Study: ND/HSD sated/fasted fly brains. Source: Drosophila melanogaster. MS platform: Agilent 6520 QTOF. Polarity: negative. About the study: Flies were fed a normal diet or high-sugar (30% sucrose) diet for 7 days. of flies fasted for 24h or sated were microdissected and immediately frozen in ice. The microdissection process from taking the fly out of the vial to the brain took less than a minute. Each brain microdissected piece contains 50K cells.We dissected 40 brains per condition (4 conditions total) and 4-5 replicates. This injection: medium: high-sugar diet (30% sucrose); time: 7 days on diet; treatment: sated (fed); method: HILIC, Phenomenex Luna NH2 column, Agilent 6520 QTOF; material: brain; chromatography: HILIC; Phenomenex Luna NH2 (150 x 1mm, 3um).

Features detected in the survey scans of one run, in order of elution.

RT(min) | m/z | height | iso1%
2.57 | 261.060 | 7.5e2 | -
2.57 | 998.017 | 7.2e2 | -
2.57 | 386.821 | 6.5e2 | -
2.57 | 866.005 | 6.4e2 | -
2.59 | 968.999 | 1.6e3 | 21
2.59 | 236.174 | 1.2e3 | -
2.59 | 994.027 | 7.7e2 | -
2.61 | 697.481 | 2.1e3 | -
2.61 | 136.016 | 2.0e3 | -
2.61 | 671.464 | 1.7e3 | 51
2.61 | 699.495 | 1.5e3 | -
2.61 | 758.561 | 1.2e3 | -
2.61 | 768.541 | 9.9e2 | 46
2.61 | 673.479 | 8.7e2 | -
2.61 | 802.555 | 7.6e2 | -
2.61 | 167.019 | 7.2e2 | -
2.61 | 319.156 | 6.7e2 | -
2.62 | 278.176 | 2.0e3 | -
2.62 | 165.979 | 1.8e3 | -
2.62 | 812.545 | 1.3e3 | 74
2.62 | 756.559 | 1.2e3 | -
2.62 | 183.149 | 1.2e3 | -
2.62 | 828.574 | 1.2e3 | -
2.62 | 832.601 | 1.2e3 | -
2.62 | 723.494 | 9.7e2 | -
2.62 | 757.573 | 8.6e2 | -
2.62 | 669.448 | 8.3e2 | -
2.62 | 805.568 | 8.2e2 | -
2.62 | 770.565 | 7.9e2 | -
2.62 | 803.561 | 6.7e2 | -
2.62 | 724.506 | 6.7e2 | -
2.64 | 230.093 | 2.1e3 | -
2.64 | 217.100 | 1.6e3 | -
2.64 | 762.526 | 1.3e3 | -
2.64 | 429.331 | 1.1e3 | -
2.64 | 317.217 | 1.1e3 | -
2.64 | 695.462 | 9.1e2 | -
2.64 | 839.567 | 9.0e2 | -
2.64 | 745.559 | 7.8e2 | -
2.64 | 277.124 | 7.0e2 | -
